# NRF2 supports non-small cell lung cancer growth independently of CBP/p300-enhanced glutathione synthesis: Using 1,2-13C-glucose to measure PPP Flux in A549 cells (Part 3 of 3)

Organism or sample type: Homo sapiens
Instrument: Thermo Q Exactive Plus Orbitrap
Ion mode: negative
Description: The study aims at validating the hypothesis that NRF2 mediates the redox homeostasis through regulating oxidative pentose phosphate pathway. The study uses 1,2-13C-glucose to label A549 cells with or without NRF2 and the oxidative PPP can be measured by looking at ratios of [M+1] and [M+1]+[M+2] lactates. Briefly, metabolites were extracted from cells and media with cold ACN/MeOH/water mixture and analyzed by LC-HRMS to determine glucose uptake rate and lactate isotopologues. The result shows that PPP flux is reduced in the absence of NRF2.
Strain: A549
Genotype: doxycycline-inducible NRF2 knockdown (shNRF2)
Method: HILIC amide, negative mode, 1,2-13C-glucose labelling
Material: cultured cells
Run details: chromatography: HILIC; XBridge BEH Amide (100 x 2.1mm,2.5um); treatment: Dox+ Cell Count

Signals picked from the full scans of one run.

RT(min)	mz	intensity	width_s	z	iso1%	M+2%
1.20	462.246	3.2e5	2	-	-	-
1.20	742.540	3.0e5	2	1	45	-
1.20	764.547	2.8e5	2	1	48	-
1.20	68.013	2.8e5	4	-	-	-
1.21	133.991	2.0e6	4	1	4	-
1.21	171.102	1.0e6	3	-	-	-
1.21	267.091	6.5e5	6	-	-	-
1.21	148.906	4.6e5	4	-	-	-
1.21	399.250	3.1e5	2	-	-	-
1.21	285.126	1.9e6	2	1	14	-
1.21	348.122	5.0e5	2	1	19	-
1.21	185.118	4.6e5	2	-	-	-
1.21	237.062	4.4e5	2	-	-	-
1.21	265.075	7.0e5	6	-	-	-
1.21	134.894	5.2e5	3	-	-	-
1.21	434.251	3.0e5	3	-	-	-
1.22	154.993	4.5e5	5	-	-	-
1.22	463.277	2.9e5	1	-	-	-
1.22	94.994	7.1e5	2	-	-	-
1.22	575.223	4.8e5	2	-	-	-
1.23	392.241	3.3e6	2	1	19	-
1.23	173.118	2.1e6	2	1	10	-
1.23	389.266	1.4e6	1	1	22	-
1.23	396.087	9.8e5	2	1	16	-
1.23	512.227	4.2e5	2	-	-	-
1.23	436.173	4.1e5	2	-	-	-
1.23	215.014	3.5e5	5	-	-	-
1.23	83.024	3.4e5	2	-	-	-
1.23	115.039	3.5e6	2	1	4	-
1.23	259.166	2.9e6	2	1	15	-
1.23	214.832	2.5e6	7	1	3	38
1.23	619.393	2.4e6	2	1	33	6
1.23	556.397	2.2e6	2	1	34	8
1.23	289.102	2.0e6	2	1	15	-
1.23	242.176	1.8e6	2	1	17	-
1.23	761.583	1.4e6	2	1	48	30
1.23	399.287	8.0e5	2	1	22	-
1.23	462.283	6.9e5	2	-	-	-
1.23	199.145	5.6e5	2	-	-	-
1.23	245.151	5.1e5	2	-	-	-
1.23	225.124	4.0e5	1	-	-	-
1.23	297.135	3.9e5	2	-	-	-
1.23	375.250	3.5e5	2	-	-	-
1.23	185.045	2.9e5	2	-	-	-
1.24	123.901	4.6e6	8	-	-	-
1.24	125.899	1.9e6	11	-	-	-
1.24	433.267	1.6e6	3	1	23	-
1.24	385.271	8.3e5	2	1	22	-
1.24	528.274	7.1e5	2	1	29	-
1.24	127.896	6.9e5	24	-	-	-
1.24	510.355	6.6e5	2	1	21	-
1.24	223.798	6.1e5	7	-	-	-
1.24	255.114	5.8e5	2	-	-	-
1.24	573.351	5.7e5	2	1	26	-
1.24	221.800	4.6e5	7	-	-	-
1.24	157.086	4.1e5	5	-	-	-
1.24	430.293	3.8e5	2	1	27	-
1.24	563.367	3.4e5	2	1	44	-
1.24	727.523	3.2e5	2	1	46	-
1.24	604.393	3.2e5	2	1	25	-
1.24	225.796	3.1e5	7	-	-	-
1.24	416.277	3.0e5	1	-	-	-
1.24	582.378	9.5e5	2	1	31	-
1.24	448.267	8.4e5	2	-	-	-
1.24	321.142	6.6e5	2	-	-	-
1.24	385.235	4.8e5	2	1	21	-
1.24	95.024	3.9e5	2	-	-	-
1.25	186.113	1.1e6	7	1	12	-
1.25	419.252	1.0e6	2	1	22	-
1.25	307.112	8.9e5	2	1	23	-
1.25	370.108	3.8e5	2	-	-	-
1.25	448.231	3.1e5	2	-	-	-
1.25	580.363	3.0e5	2	1	51	-
1.25	485.283	4.5e5	1	1	34	-
1.25	449.262	4.2e5	2	-	-	-
1.25	422.252	4.1e5	2	1	29	-
1.26	605.377	1.6e6	3	1	35	-
1.26	187.061	1.5e6	7	1	9	-
1.26	425.124	2.9e5	3	1	22	-
1.26	146.965	2.3e6	6	-	-	-
1.26	554.347	9.3e5	2	1	27	12
1.27	125.060	4.5e5	7	-	-	-
1.27	132.867	4.8e5	5	-	-	-
1.27	111.019	2.8e5	21	-	-	-
1.28	542.381	2.7e6	4	1	35	-
1.28	214.108	2.7e6	6	1	12	-
1.28	355.224	3.9e5	4	1	28	-
1.28	135.970	7.4e5	13	-	-	-
1.28	347.044	3.7e5	7	2	51	-
1.28	408.164	3.0e5	16	-	-	-
1.28	134.864	3.0e5	6	-	-	-
1.29	136.990	4.8e5	7	-	-	-
1.29	208.934	3.0e5	5	-	-	-
1.30	434.251	4.7e6	4	1	21	4
1.30	339.229	8.0e5	6	-	-	-
1.30	153.981	5.9e5	6	-	-	-
1.30	407.232	5.8e5	4	1	24	34
1.30	123.055	4.1e5	104	-	-	-
1.30	373.261	3.7e5	5	-	-	-
1.32	119.034	3.7e5	43	-	-	-
1.32	232.925	2.9e5	6	-	-	-
1.32	115.039	9.6e5	7	-	-	-
1.32	172.957	8.0e5	6	-	-	-
1.32	173.045	6.7e5	5	-	-	-
1.32	471.181	4.4e5	5	1	24	-
1.32	194.905	4.2e5	5	-	-	-
1.32	117.928	4.1e5	7	-	-	-
1.32	131.034	3.1e5	4	-	-	-
1.32	116.927	3.6e6	8	-	-	-
1.33	80.916	1.9e6	1	-	-	-
1.33	78.918	1.7e6	1	-	-	-
1.33	148.906	4.2e5	4	-	-	-
1.35	65.013	2.0e6	8	-	-	-
1.35	140.985	5.0e5	17	-	-	-
1.35	252.884	3.3e5	12	-	-	-
1.36	163.896	9.5e5	12	-	-	-
1.36	165.894	9.1e5	11	-	-	-
1.36	256.784	6.9e5	6	-	-	-
1.36	167.851	3.0e6	11	-	-	-
1.36	171.847	1.2e6	11	-	-	-
1.36	258.782	1.2e6	7	-	-	-
1.36	134.894	6.6e5	2	-	-	-
1.36	249.100	3.4e5	12	-	-	-
1.38	169.849	4.2e6	11	-	-	-
1.38	260.781	6.7e5	6	-	-	-
1.38	254.882	4.3e5	12	-	-	-
1.38	311.698	3.8e5	7	-	-	-
1.38	121.028	2.6e6	1	-	-	-
1.38	180.826	6.6e5	10	-	-	-
1.38	224.763	5.3e5	12	-	-	-
1.39	313.696	3.7e5	7	-	-	-
1.39	181.842	3.7e5	9	-	-	-
1.40	222.764	7.7e5	11	-	-	-
1.40	112.998	5.9e5	5	-	-	-
1.41	65.013	2.6e6	1	-	-	-
1.41	155.001	1.9e6	36	-	-	-
1.41	390.822	1.3e6	11	-	-	-
1.41	392.820	1.8e6	11	-	-	-
1.41	184.822	6.8e5	8	-	-	-
1.41	220.767	3.6e5	10	-	-	-
1.41	303.681	6.4e5	10	-	-	-
1.41	301.683	5.3e5	10	-	-	-
1.41	146.907	4.8e5	2	-	-	-
1.41	266.741	2.8e5	11	-	-	-
1.43	248.963	4.9e5	29	-	-	-
1.44	178.843	3.3e6	10	-	-	-
1.44	182.824	1.2e6	9	-	-	-
1.44	394.818	5.7e5	11	-	-	-
1.44	179.844	3.9e5	9	-	-	-
1.44	305.679	3.5e5	10	-	-	-
1.44	180.841	3.4e6	9	-	-	-
1.44	303.887	2.9e5	13	-	-	-
1.44	142.019	2.8e5	49	-	-	-
1.46	301.889	3.2e5	11	-	-	-
1.46	168.998	5.4e5	9	-	-	-
1.46	248.846	3.1e5	7	-	-	-
1.48	61.017	4.7e6	2	-	-	-
1.48	146.907	4.5e5	2	-	-	-
1.49	622.308	5.7e5	13	-	-	-
1.49	106.040	4.6e5	41	-	-	-
1.51	134.894	1.1e6	10	-	-	-
1.51	624.306	5.6e5	13	-	-	-
1.51	136.891	3.8e5	5	-	-	-
1.51	214.144	3.3e6	8	1	13	-
1.52	61.987	3.1e6	2	-	-	-
1.53	471.181	4.9e5	5	-	-	-
1.53	99.044	4.9e5	6	-	-	-
1.56	407.232	4.0e5	5	1	23	27
1.56	761.583	3.2e5	7	1	53	32
1.56	125.899	3.0e5	1	-	-	-
1.56	434.251	2.1e6	6	1	24	5
1.56	61.987	4.7e6	3	-	-	-
1.56	112.984	6.5e5	50	-	-	-
1.56	385.271	4.3e5	11	1	29	-
1.56	307.112	3.8e5	10	-	-	-
1.58	127.000	9.5e5	2	-	-	-
1.58	119.016	7.8e5	20	-	-	-
1.58	87.044	5.7e5	22	-	-	-
1.58	166.050	1.7e6	5	1	10	-
1.58	542.382	1.5e6	7	-	-	-
1.58	249.100	3.5e5	13	-	-	-
1.59	65.013	2.9e6	14	1	4	-
1.59	605.377	4.6e5	6	1	42	-
1.59	123.901	1.2e6	4	-	-	-
1.59	111.019	6.1e5	6	1	8	-
1.59	172.957	5.8e5	7	-	-	-
1.59	420.236	5.3e5	7	1	20	-
1.59	125.899	3.7e5	2	-	-	-
1.60	357.240	1.7e6	9	-	-	-
1.60	127.000	1.0e6	6	-	-	-
1.60	543.385	5.7e5	6	1	20	-
1.60	208.934	3.3e5	11	-	-	-
1.60	122.975	2.7e6	20	-	-	-
1.62	87.008	1.5e6	1	-	-	-
1.62	125.899	4.7e5	2	-	-	-
1.62	131.034	3.5e5	15	-	-	-
1.63	115.014	5.9e5	6	-	-	-
1.64	528.366	2.8e5	14	-	-	-
1.64	125.899	4.0e5	3	-	-	-
1.64	157.050	3.5e5	11	-	-	-
1.65	89.014	3.0e6	2	-	-	-
1.65	358.243	3.9e5	8	-	-	-
1.65	181.014	4.7e5	7	-	-	-
1.65	148.906	3.0e5	3	-	-	-
1.68	116.933	2.7e6	4	-	-	-
1.68	125.899	4.6e5	2	-	-	-
1.68	248.846	3.4e5	7	-	-	-
1.69	146.907	7.0e5	33	-	-	-
1.70	137.986	8.9e5	3	-	-	-
1.70	89.014	4.6e6	4	-	-	-
1.70	146.965	2.9e6	16	-	-	-
1.70	101.023	3.6e5	9	-	-	-
1.71	87.008	5.1e6	5	-	-	-
1.71	116.933	2.7e6	4	-	-	-
1.71	117.928	7.7e5	13	-	-	-
1.71	147.976	2.9e5	17	-	-	-
1.71	65.013	3.1e6	4	-	-	-
1.71	123.901	1.2e6	12	-	-	-
1.71	174.996	8.5e5	17	-	-	-
1.72	248.986	5.2e5	52	-	-	-
1.72	125.899	4.2e5	2	-	-	-
1.74	125.899	4.2e5	3	-	-	-
1.74	202.108	3.6e5	16	1	16	-
1.74	249.101	3.3e5	4	-	-	-
1.74	148.906	2.8e5	1	-	-	-
1.76	117.928	1.1e6	3	-	-	-
1.76	65.013	2.0e6	1	-	-	-
1.76	168.066	5.8e5	14	1	12	-
1.77	179.958	5.1e5	9	-	-	-
1.77	171.065	3.0e5	10	-	-	-
1.78	65.013	1.8e6	1	-	-	-
1.78	117.928	1.3e6	1	-	-	-
1.79	116.933	2.6e6	4	-	-	-
1.79	316.035	3.9e5	18	-	-	-
1.79	192.066	1.1e6	19	-	-	-
1.80	189.943	3.8e5	9	-	-	-
1.80	125.899	3.5e5	2	-	-	-
1.80	90.045	5.8e5	7	-	-	-
1.80	249.100	3.6e5	6	-	-	-
1.82	135.970	8.4e5	25	-	-	-
1.83	125.899	3.3e5	2	-	-	-
1.84	117.928	1.4e6	2	1	10	-
1.84	114.933	6.8e5	11	-	-	-
1.84	118.926	3.6e5	10	-	-	-
1.84	61.017	4.5e6	3	-	-	-
1.84	203.026	2.8e6	19	-	-	-
1.84	134.894	2.0e6	4	-	-	-
1.84	248.984	6.1e5	23	-	-	-
1.84	202.023	6.1e5	18	-	-	-
1.85	98.024	8.4e5	13	1	14	-
1.85	200.016	7.2e5	19	-	-	-
1.85	136.891	5.5e5	4	-	-	-
1.85	88.011	4.7e5	24	-	-	-
1.85	207.988	3.3e5	12	-	-	-
1.86	119.016	6.6e5	20	-	-	-
1.86	161.913	3.5e5	3	-	-	-
1.86	122.975	2.4e6	8	-	-	-
1.86	99.008	3.4e5	2	-	-	-
1.86	125.899	2.8e5	1	-	-	-
1.86	172.021	7.4e5	24	-	-	-
1.86	236.953	6.4e5	4	-	-	-
1.86	248.846	3.5e5	10	-	-	-
1.87	401.078	9.3e5	14	1	27	-
1.87	165.019	8.8e5	9	-	-	-
1.87	194.905	3.2e6	5	-	-	-
1.87	195.905	5.1e5	6	-	-	-
1.89	109.040	4.7e5	35	-	-	-
1.89	125.899	4.1e5	2	-	-	-
1.89	216.853	3.9e5	3	-	-	-
1.89	229.144	3.0e5	5	-	-	-
1.90	116.933	2.6e6	16	-	-	-
1.90	249.097	2.8e5	2	-	-	-
1.90	61.987	3.5e6	11	-	-	-
1.90	238.913	5.3e5	6	-	-	-
1.91	99.008	4.5e5	3	-	-	-
1.91	125.899	4.4e5	2	-	-	-
1.91	158.938	7.9e5	18	-	-	-
1.92	161.935	6.5e5	12	-	-	-
1.92	92.022	5.3e5	23	-	-	-
1.93	160.911	1.2e6	48	-	-	-
1.93	135.970	9.2e5	4	-	-	-
1.93	79.956	4.1e5	6	-	-	-
1.93	427.256	4.2e5	10	-	-	-
1.94	159.938	1.3e6	14	-	-	-
1.94	79.956	4.2e5	1	-	-	-
1.94	125.899	4.4e5	3	-	-	-
1.95	457.165	1.6e6	10	1	30	-
1.95	123.901	1.3e6	3	-	-	-
1.95	60.017	4.3e5	2	-	-	-
1.96	96.975	5.0e5	15	-	-	-
1.97	112.987	3.1e5	20	-	-	-
1.98	233.103	1.8e6	4	-	-	-
1.98	481.223	7.2e5	9	1	22	-
1.98	125.096	6.5e5	5	-	-	-
1.98	196.043	3.0e5	7	-	-	-
1.98	470.248	7.0e5	9	1	28	-
1.98	624.354	6.7e5	10	-	-	-
1.98	112.954	6.0e5	12	-	-	-
1.98	195.078	4.0e5	6	-	-	-
1.99	158.911	1.2e6	45	-	-	-
1.99	135.970	9.9e5	42	-	-	-
1.99	455.223	6.3e5	8	1	34	-
1.99	125.899	5.3e5	3	-	-	-
1.99	441.201	4.9e5	10	-	-	-
2.00	122.975	2.1e6	6	-	-	-
2.00	591.362	3.7e5	9	-	-	-
2.00	454.232	3.6e6	9	1	10	6
2.00	156.990	3.8e5	5	-	-	-
2.01	123.901	1.4e6	5	-	-	-
2.01	166.017	6.9e5	5	1	10	-
2.01	89.023	2.8e5	7	-	-	-
2.01	137.035	1.5e6	2	-	-	-
2.02	61.017	4.5e6	2	-	-	-
2.02	65.013	2.4e6	7	-	-	-
2.02	137.035	1.8e6	1	1	10	-
2.03	141.016	4.6e6	8	-	-	-
2.03	93.045	3.4e5	5	-	-	-
2.04	90.021	3.5e5	2	-	-	-
2.05	155.001	1.5e6	8	1	4	-
2.05	105.016	4.5e5	8	-	-	-
2.06	147.976	3.6e5	1	-	-	-
2.07	114.935	4.7e6	1	-	-	-
2.07	65.013	2.2e6	22	-	-	-
2.07	92.927	1.2e6	1	-	-	-
2.07	117.055	1.1e6	7	1	7	-
2.07	415.199	5.4e5	2	1	23	32
2.07	137.035	1.3e6	2	-	-	-
2.07	141.016	3.7e6	1	-	-	-
2.07	94.924	2.6e6	1	-	-	-
2.07	132.867	1.4e6	1	-	-	-
2.07	249.100	3.5e5	12	-	-	-
2.07	156.990	3.4e5	2	-	-	-
2.08	61.987	1.8e6	1	-	-	-
2.08	125.096	1.5e6	2	-	-	-
2.08	174.963	7.6e5	3	1	11	38
2.09	122.975	2.1e6	7	-	-	-
2.09	260.145	3.0e5	2	-	-	-
2.09	123.901	3.5e6	5	-	-	-
2.09	564.343	1.8e6	3	1	34	30
2.09	116.927	1.8e6	20	-	-	-
2.09	152.939	1.7e6	5	-	-	-
2.09	125.899	1.3e6	3	1	14	-
2.09	95.951	8.7e5	4	-	-	-
2.09	204.942	4.1e5	3	-	-	-
2.09	699.492	3.9e5	4	1	54	-
2.09	195.905	3.0e5	2	-	-	-
2.09	332.059	2.9e5	3	-	-	-
2.10	61.017	4.4e6	4	-	-	-
2.10	194.905	1.5e6	2	-	-	-
2.10	268.801	3.7e5	6	-	-	-
2.10	385.235	2.8e5	6	-	-	-
2.10	258.055	3.1e6	7	1	17	-
2.10	125.096	3.4e6	2	-	-	-
2.10	79.956	5.4e5	27	-	-	-
2.10	375.206	3.0e5	6	-	-	-
2.11	294.032	8.5e5	5	1	25	45
2.11	128.009	6.5e5	2	-	-	-
2.11	154.936	5.4e5	4	-	-	-
2.11	169.992	2.9e5	55	-	-	-
2.12	167.836	1.6e6	22	-	-	-
2.12	125.899	1.2e6	2	-	-	-
2.12	171.831	8.5e5	22	-	-	-
2.12	260.062	3.3e5	6	-	-	-
2.12	268.117	5.0e5	3	-	-	-
2.12	277.140	3.5e5	3	-	-	-
2.13	155.865	4.0e5	10	-	-	-
2.13	244.072	3.7e5	5	-	-	-
2.13	187.110	1.6e6	2	-	-	-
2.13	142.123	1.4e6	3	-	-	-
2.13	168.102	6.2e5	3	-	-	-
2.13	158.081	3.0e5	24	-	-	-
2.14	373.235	8.8e5	2	-	-	-
2.14	224.068	7.1e5	6	-	-	-
2.14	153.868	6.2e5	20	-	-	-
2.14	132.867	4.5e6	4	-	-	-
2.14	169.833	1.7e6	22	-	-	-
2.14	339.229	1.1e6	6	1	20	-
2.14	446.768	4.4e5	4	-	-	-
2.14	297.280	3.2e5	121	-	-	-
2.14	444.770	2.9e5	3	-	-	-
2.14	346.872	4.4e6	21	-	-	-
2.14	348.870	3.1e6	21	-	-	-
2.14	350.867	6.2e5	5	-	-	-
2.15	355.838	7.9e5	41	-	-	-
2.15	286.039	5.5e5	4	-	-	-
2.15	95.980	4.0e5	2	-	-	-
2.15	61.017	3.1e6	2	-	-	-
2.15	125.899	1.4e6	2	-	-	-
2.15	115.014	3.2e5	5	-	-	-
2.16	123.901	3.6e6	5	-	-	-
2.16	186.193	2.3e6	2	1	11	-
2.16	114.935	1.2e6	3	-	-	-
2.16	127.896	7.3e5	15	-	-	-
2.16	96.921	1.6e6	10	-	-	-
2.17	61.987	1.6e6	6	-	-	-
2.17	158.938	1.8e6	34	-	-	-
2.17	125.899	1.3e6	7	-	-	-
2.17	186.106	1.1e6	2	-	-	-
2.17	249.970	6.0e5	104	-	-	-
2.18	135.894	2.1e6	8	-	-	-
